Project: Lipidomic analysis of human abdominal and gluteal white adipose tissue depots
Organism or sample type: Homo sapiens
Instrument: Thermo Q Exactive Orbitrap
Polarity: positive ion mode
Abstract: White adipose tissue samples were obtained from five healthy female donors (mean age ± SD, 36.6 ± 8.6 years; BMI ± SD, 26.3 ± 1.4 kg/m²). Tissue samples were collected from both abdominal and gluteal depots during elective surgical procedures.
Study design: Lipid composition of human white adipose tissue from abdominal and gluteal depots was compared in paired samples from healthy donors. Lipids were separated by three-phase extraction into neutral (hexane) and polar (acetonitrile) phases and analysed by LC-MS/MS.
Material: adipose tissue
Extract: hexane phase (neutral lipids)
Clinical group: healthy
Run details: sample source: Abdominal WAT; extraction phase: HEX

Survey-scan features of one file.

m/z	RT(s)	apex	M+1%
523.473	981	3.2e5	-
491.410	981	2.1e5	-
584.474	981	1.6e5	-
799.561	981	1.4e5	-
767.562	984	1.0e6	50
766.685	984	8.6e5	27
437.363	984	8.3e5	26
775.663	984	6.1e5	-
411.347	984	5.5e5	-
736.591	984	5.2e5	-
736.578	984	5.1e5	-
710.579	984	4.5e5	-
463.379	984	3.0e5	-
270.978	984	1.9e5	-
982.806	984	1.6e5	-
819.591	986	1.4e6	53
780.671	986	5.1e5	47
806.687	986	5.0e5	71
782.686	986	2.7e5	-
956.794	986	2.4e5	-
800.564	986	2.0e5	-
811.643	986	1.9e5	-
300.896	986	1.8e5	-
259.133	986	1.7e5	-
376.306	986	1.4e5	-
417.302	986	1.3e5	-
817.711	989	1.3e6	31
279.160	989	8.7e5	-
945.752	989	2.2e5	-
940.801	989	2.2e5	60
861.622	989	2.1e5	-
634.877	992	2.3e5	-
830.688	992	1.4e5	-
796.738	992	1.3e5	-
461.328	992	1.2e5	-
843.648	995	1.1e6	67
859.623	995	3.4e5	-
762.734	995	2.5e5	-
824.732	995	1.8e5	-
835.623	997	1.7e6	56
